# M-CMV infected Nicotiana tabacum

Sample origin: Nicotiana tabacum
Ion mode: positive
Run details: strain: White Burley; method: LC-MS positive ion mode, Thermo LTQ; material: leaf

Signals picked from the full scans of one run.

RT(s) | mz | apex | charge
194 | 255.2 | 1.8e4 | -
194 | 726.5 | 1.7e4 | 1
194 | 577.9 | 1.3e4 | -
194 | 450.0 | 3.9e4 | 1
194 | 540.2 | 3.2e4 | 1
194 | 630.8 | 2.2e4 | -
194 | 434.3 | 2.1e4 | -
194 | 298.1 | 2.1e4 | -
194 | 511.5 | 1.4e4 | -
194 | 435.3 | 1.1e4 | -
194 | 360.4 | 1.5e4 | -
195 | 295.3 | 2.2e4 | -
195 | 346.2 | 1.1e4 | -
196 | 226.2 | 2.6e4 | -
196 | 254.2 | 2.2e4 | -
196 | 296.3 | 1.9e4 | -
196 | 519.0 | 1.4e4 | -
196 | 253.4 | 1.4e4 | -
196 | 350.4 | 1.2e4 | -
196 | 370.0 | 1.1e4 | -
196 | 423.2 | 2.5e4 | 1
196 | 492.3 | 2.0e4 | -
196 | 231.2 | 1.6e4 | -
196 | 293.2 | 1.3e4 | -
196 | 493.3 | 1.3e4 | 1
196 | 800.4 | 1.2e4 | -
196 | 439.4 | 1.2e4 | -
196 | 355.4 | 1.2e4 | -
197 | 540.2 | 2.5e4 | -
197 | 194.1 | 2.0e4 | -
197 | 481.3 | 1.9e4 | 1
197 | 269.2 | 1.2e4 | -
197 | 240.1 | 4.8e4 | -
197 | 222.2 | 1.4e4 | -
198 | 241.1 | 3.8e4 | -
198 | 288.3 | 3.5e4 | -
198 | 268.2 | 2.7e4 | -
198 | 159.1 | 2.7e4 | -
198 | 462.6 | 1.8e4 | -
198 | 289.3 | 1.6e4 | -
198 | 404.2 | 1.5e4 | -
198 | 273.3 | 1.5e4 | -
198 | 463.6 | 1.5e4 | -
198 | 461.7 | 1.3e4 | -
198 | 464.6 | 1.2e4 | -
198 | 644.2 | 2.2e4 | 1
198 | 332.3 | 1.1e4 | -
199 | 259.2 | 1.4e4 | -
199 | 225.1 | 5.1e4 | -
199 | 247.2 | 1.9e4 | -
199 | 86.1 | 1.2e4 | -
200 | 374.2 | 4.8e4 | 1
200 | 379.3 | 1.2e4 | -
200 | 518.2 | 1.2e4 | -
200 | 343.2 | 5.5e4 | -
200 | 337.8 | 1.8e4 | -
200 | 312.4 | 1.4e4 | -
200 | 407.3 | 1.1e4 | -
200 | 302.2 | 4.7e4 | -
200 | 338.2 | 1.5e4 | -
200 | 322.2 | 1.5e4 | -
201 | 688.2 | 5.9e4 | 1
201 | 307.3 | 3.0e4 | 1
201 | 726.4 | 2.4e4 | 1
201 | 710.5 | 1.5e4 | 1
201 | 223.1 | 1.5e4 | -
201 | 429.4 | 2.9e4 | 1
201 | 315.3 | 1.9e4 | -
201 | 255.3 | 1.4e4 | -
201 | 451.5 | 1.3e4 | -
201 | 282.1 | 1.2e4 | -
202 | 256.2 | 1.7e4 | -
202 | 215.1 | 1.7e4 | -
203 | 453.5 | 3.1e4 | -
203 | 470.3 | 2.8e4 | -
203 | 268.1 | 2.6e4 | -
203 | 471.5 | 1.7e4 | -
203 | 260.2 | 1.6e4 | -
203 | 685.6 | 1.4e4 | -
203 | 262.2 | 1.4e4 | -
203 | 462.2 | 1.2e4 | -
203 | 321.2 | 4.3e4 | -
203 | 129.1 | 2.4e4 | -
203 | 273.2 | 1.5e4 | -
203 | 229.1 | 1.4e4 | -
204 | 343.3 | 1.9e4 | -
204 | 258.2 | 1.3e4 | -
204 | 272.2 | 3.8e4 | -
204 | 252.2 | 2.1e4 | -
204 | 257.2 | 1.9e4 | -
204 | 458.3 | 1.3e4 | -
204 | 290.2 | 1.1e4 | -
204 | 357.2 | 4.2e4 | -
204 | 538.1 | 4.1e4 | 1
204 | 519.0 | 1.8e4 | -
204 | 536.2 | 1.4e4 | -
204 | 449.4 | 1.2e4 | 1
205 | 543.5 | 2.0e4 | 1
205 | 246.2 | 1.7e4 | -
205 | 381.4 | 1.1e4 | -
205 | 535.4 | 1.1e4 | -
205 | 552.1 | 1.2e4 | -
206 | 718.2 | 3.7e4 | 1
206 | 299.2 | 2.1e4 | -
206 | 588.5 | 1.6e4 | 1
206 | 873.4 | 1.6e4 | 1
206 | 298.2 | 5.5e4 | -
207 | 173.1 | 4.5e4 | -
207 | 303.4 | 3.8e4 | -
207 | 300.3 | 1.5e4 | -
207 | 523.5 | 1.1e4 | -
208 | 92.1 | 1.5e4 | -
208 | 233.2 | 1.4e4 | -
208 | 214.1 | 4.5e4 | -
208 | 175.1 | 1.8e4 | -
208 | 320.3 | 1.3e4 | -
209 | 313.3 | 3.9e4 | -
209 | 608.6 | 3.2e4 | -
209 | 508.2 | 1.1e4 | -
209 | 359.2 | 1.1e4 | -
209 | 383.4 | 1.4e4 | -
209 | 316.3 | 1.2e4 | -
209 | 284.1 | 1.1e4 | -
209 | 378.2 | 1.8e4 | -
209 | 379.2 | 1.3e4 | -
210 | 487.4 | 2.9e4 | 1
210 | 482.3 | 2.6e4 | 1
210 | 361.4 | 2.2e4 | -
210 | 362.4 | 1.4e4 | -
210 | 296.1 | 1.3e4 | -
210 | 244.2 | 1.3e4 | -
210 | 347.3 | 2.4e4 | -
210 | 538.1 | 1.5e4 | 1
210 | 353.4 | 1.4e4 | -
210 | 176.1 | 1.3e4 | -
210 | 407.4 | 1.2e4 | -
211 | 346.1 | 4.6e4 | -
211 | 348.3 | 2.2e4 | -
211 | 351.2 | 2.1e4 | -
211 | 588.5 | 1.4e4 | -
211 | 326.2 | 5.0e4 | 1
211 | 667.8 | 2.7e4 | 1
211 | 309.3 | 1.9e4 | -
211 | 519.5 | 1.4e4 | -
211 | 395.3 | 1.2e4 | -
211 | 394.4 | 1.1e4 | -
211 | 80.2 | 1.1e4 | -
211 | 100.1 | 1.1e4 | -
212 | 666.8 | 2.9e4 | -
212 | 570.4 | 2.8e4 | -
212 | 331.3 | 2.2e4 | -
212 | 305.2 | 3.7e4 | -
212 | 292.3 | 1.6e4 | -
213 | 453.4 | 3.6e4 | -
213 | 470.2 | 2.8e4 | -
213 | 344.3 | 2.9e4 | -
213 | 216.2 | 1.8e4 | -
213 | 306.2 | 1.8e4 | -
213 | 119.0 | 1.4e4 | -
213 | 345.3 | 1.3e4 | -
214 | 335.5 | 4.7e4 | -
214 | 485.4 | 3.0e4 | 1
214 | 652.5 | 1.5e4 | -
214 | 290.2 | 1.3e4 | -
214 | 821.3 | 1.3e4 | 1
214 | 468.3 | 1.3e4 | -
214 | 207.2 | 1.2e4 | -
214 | 273.2 | 1.2e4 | -
214 | 320.4 | 1.7e4 | -
214 | 523.5 | 1.5e4 | -
215 | 315.3 | 4.0e4 | -
215 | 178.1 | 2.5e4 | -
215 | 347.1 | 1.6e4 | -
215 | 294.1 | 1.5e4 | -
215 | 839.3 | 1.1e4 | 1
215 | 299.3 | 3.3e4 | -
215 | 355.4 | 2.3e4 | -
215 | 614.3 | 1.4e4 | -
215 | 339.5 | 1.4e4 | -
215 | 495.4 | 1.2e4 | -
215 | 329.4 | 1.2e4 | -
215 | 342.4 | 1.2e4 | -
215 | 166.2 | 5.0e4 | -
215 | 449.0 | 3.7e4 | -
215 | 596.4 | 3.4e4 | 1
215 | 451.1 | 3.3e4 | -
215 | 595.2 | 3.2e4 | -
215 | 406.2 | 2.6e4 | -
215 | 465.9 | 2.6e4 | -
215 | 418.3 | 2.3e4 | -
215 | 518.2 | 2.3e4 | -
215 | 598.1 | 1.8e4 | -
215 | 293.3 | 1.8e4 | -
215 | 474.3 | 1.6e4 | -
215 | 599.1 | 1.5e4 | 1
215 | 354.3 | 1.4e4 | -
215 | 614.1 | 1.4e4 | -
215 | 482.1 | 1.4e4 | -
215 | 608.0 | 1.3e4 | -
215 | 618.3 | 1.2e4 | -
215 | 407.2 | 1.2e4 | -
215 | 604.3 | 1.2e4 | -
215 | 388.1 | 1.2e4 | -
215 | 454.5 | 1.1e4 | -
216 | 235.0 | 5.5e4 | -
216 | 219.1 | 5.1e4 | -
216 | 447.0 | 4.8e4 | -
216 | 448.1 | 4.5e4 | -
216 | 596.2 | 4.4e4 | 1
216 | 417.3 | 4.1e4 | -
216 | 612.0 | 4.1e4 | 1
216 | 254.0 | 3.9e4 | -
216 | 411.3 | 3.7e4 | -
216 | 226.1 | 3.6e4 | -
216 | 580.3 | 3.4e4 | 1
216 | 413.4 | 3.3e4 | -
216 | 450.2 | 2.9e4 | -
216 | 338.3 | 2.6e4 | -
216 | 316.3 | 2.5e4 | -
216 | 228.0 | 2.4e4 | -
216 | 359.4 | 2.2e4 | -
216 | 360.3 | 2.0e4 | -
216 | 616.3 | 1.9e4 | -
216 | 369.3 | 1.8e4 | -
216 | 349.3 | 1.7e4 | -
216 | 711.6 | 1.6e4 | -
216 | 364.4 | 1.6e4 | -
216 | 398.3 | 1.6e4 | -
216 | 429.5 | 1.4e4 | -
216 | 363.2 | 1.3e4 | -
216 | 419.5 | 1.3e4 | -
216 | 617.2 | 1.3e4 | -
216 | 365.3 | 1.3e4 | -
216 | 433.4 | 1.2e4 | -
216 | 512.0 | 1.1e4 | -
216 | 356.4 | 1.1e4 | -
216 | 318.3 | 1.1e4 | -
216 | 890.7 | 1.1e4 | -
216 | 165.2 | 5.9e4 | -
216 | 415.2 | 5.9e4 | -
216 | 611.2 | 5.2e4 | -
216 | 414.2 | 4.6e4 | -
216 | 361.3 | 4.0e4 | -
216 | 416.3 | 3.6e4 | -
216 | 220.2 | 3.2e4 | -
216 | 362.1 | 2.7e4 | -
216 | 358.3 | 2.5e4 | -
216 | 330.3 | 2.3e4 | -
216 | 375.6 | 2.2e4 | -
216 | 336.3 | 2.2e4 | -
216 | 221.1 | 2.1e4 | -
216 | 393.3 | 2.1e4 | -
216 | 331.4 | 2.1e4 | -
216 | 520.1 | 2.0e4 | -
216 | 300.4 | 1.9e4 | -
216 | 452.0 | 1.9e4 | 1
216 | 467.2 | 1.9e4 | -
216 | 423.5 | 1.6e4 | -
216 | 785.6 | 1.6e4 | -
216 | 819.6 | 1.6e4 | -
216 | 709.6 | 1.4e4 | -
216 | 438.5 | 1.4e4 | -
216 | 401.3 | 1.4e4 | -
216 | 227.1 | 1.3e4 | -
216 | 275.3 | 1.3e4 | -
216 | 392.1 | 1.2e4 | -
216 | 501.3 | 1.2e4 | -
216 | 682.3 | 1.2e4 | -
216 | 434.5 | 1.2e4 | -
216 | 424.6 | 1.1e4 | -
216 | 680.5 | 1.1e4 | -
216 | 372.5 | 1.1e4 | -
216 | 337.2 | 4.8e4 | -
216 | 420.4 | 4.5e4 | 1
216 | 594.1 | 3.7e4 | -
216 | 517.1 | 3.5e4 | -
216 | 332.3 | 2.3e4 | -
216 | 688.4 | 1.4e4 | -
216 | 747.8 | 1.2e4 | -
216 | 648.6 | 1.1e4 | -
216 | 670.5 | 1.1e4 | -
217 | 444.7 | 3.7e4 | -
217 | 405.2 | 3.4e4 | -
217 | 610.0 | 3.4e4 | -
217 | 579.3 | 2.4e4 | -
217 | 340.3 | 2.2e4 | -
217 | 255.3 | 2.1e4 | -
217 | 297.2 | 1.7e4 | -
217 | 314.4 | 1.5e4 | -
217 | 433.9 | 1.5e4 | -
217 | 714.5 | 1.5e4 | 1
217 | 333.1 | 1.4e4 | -
217 | 431.3 | 1.4e4 | -
217 | 268.2 | 1.2e4 | -
217 | 608.9 | 1.1e4 | -
217 | 593.1 | 1.1e4 | -
217 | 477.6 | 1.1e4 | -
217 | 445.2 | 5.1e4 | -
217 | 140.1 | 2.9e4 | -
217 | 298.1 | 2.0e4 | -
217 | 444.2 | 1.9e4 | -
217 | 256.3 | 1.6e4 | -
217 | 538.2 | 1.3e4 | -
217 | 466.4 | 1.2e4 | -
217 | 404.1 | 1.1e4 | -
218 | 174.2 | 4.2e4 | -
218 | 285.2 | 1.9e4 | -
218 | 482.4 | 1.3e4 | -
218 | 841.2 | 1.2e4 | -
218 | 697.7 | 1.1e4 | -
218 | 357.3 | 4.7e4 | -
218 | 260.2 | 3.4e4 | -
218 | 261.2 | 1.1e4 | -
218 | 700.4 | 2.8e4 | 1
218 | 225.1 | 2.6e4 | -
218 | 344.3 | 1.1e4 | -
219 | 343.3 | 2.0e4 | -
219 | 222.2 | 1.6e4 | -
219 | 242.2 | 1.4e4 | -
220 | 327.3 | 2.8e4 | -
220 | 299.3 | 2.6e4 | -
220 | 566.6 | 2.1e4 | 1
220 | 414.8 | 2.0e4 | -
220 | 328.3 | 1.2e4 | -
220 | 306.4 | 3.8e4 | -
220 | 750.3 | 1.9e4 | -
220 | 334.2 | 1.7e4 | -
220 | 307.4 | 1.5e4 | -
220 | 325.2 | 1.2e4 | -
220 | 356.3 | 1.2e4 | -
221 | 541.4 | 2.0e4 | -
221 | 411.4 | 1.8e4 | -
221 | 406.2 | 1.6e4 | -
221 | 390.6 | 1.3e4 | -
221 | 485.5 | 1.3e4 | 1
221 | 389.4 | 1.3e4 | -
221 | 459.5 | 1.2e4 | -
221 | 104.0 | 2.3e4 | -
221 | 230.1 | 1.3e4 | -
222 | 823.3 | 4.4e4 | 1
222 | 686.4 | 3.3e4 | 1
222 | 388.2 | 2.3e4 | -
222 | 378.3 | 2.0e4 | -
222 | 434.1 | 2.0e4 | -
222 | 845.5 | 1.5e4 | 1
222 | 377.4 | 1.4e4 | -
222 | 468.3 | 1.3e4 | -
222 | 439.5 | 1.3e4 | -
222 | 379.4 | 4.6e4 | -
222 | 145.0 | 2.8e4 | -
222 | 162.0 | 2.0e4 | -
222 | 361.2 | 1.5e4 | -
223 | 659.3 | 1.1e4 | -
224 | 271.3 | 2.1e4 | -
224 | 350.4 | 1.8e4 | -
225 | 209.1 | 4.1e4 | -
225 | 521.4 | 3.1e4 | -
225 | 360.2 | 1.8e4 | -
225 | 365.3 | 1.4e4 | -
225 | 386.3 | 1.2e4 | -
225 | 828.5 | 1.2e4 | -
225 | 545.4 | 1.2e4 | -
225 | 536.4 | 1.1e4 | -
225 | 762.7 | 1.1e4 | -
225 | 124.0 | 3.8e4 | -
225 | 370.5 | 1.6e4 | -
225 | 262.3 | 1.4e4 | -
225 | 544.4 | 1.3e4 | -
225 | 455.4 | 1.2e4 | -
225 | 369.7 | 1.1e4 | -
226 | 401.4 | 4.8e4 | -
226 | 272.1 | 2.0e4 | -
226 | 245.2 | 1.2e4 | -
226 | 263.2 | 1.2e4 | -
226 | 176.1 | 2.4e4 | -
226 | 348.3 | 1.6e4 | -
226 | 821.3 | 1.6e4 | 1
226 | 247.1 | 1.2e4 | -
226 | 461.6 | 1.1e4 | -
227 | 270.3 | 2.5e4 | -
227 | 294.2 | 2.4e4 | -
227 | 296.1 | 1.5e4 | -
227 | 146.1 | 1.3e4 | -
227 | 125.0 | 1.1e4 | -
227 | 236.2 | 3.2e4 | -
227 | 492.5 | 2.0e4 | -
227 | 493.5 | 1.8e4 | 1
227 | 345.3 | 1.3e4 | -
228 | 362.3 | 1.9e4 | -
228 | 86.3 | 1.8e4 | -
228 | 132.1 | 1.4e4 | -
229 | 225.1 | 3.4e4 | -
229 | 374.4 | 3.4e4 | -
229 | 262.3 | 1.6e4 | -
229 | 92.1 | 1.5e4 | -
229 | 489.3 | 1.5e4 | -
229 | 375.4 | 1.5e4 | -
229 | 299.1 | 3.9e4 | -
229 | 423.4 | 3.0e4 | 1
229 | 168.1 | 2.6e4 | -
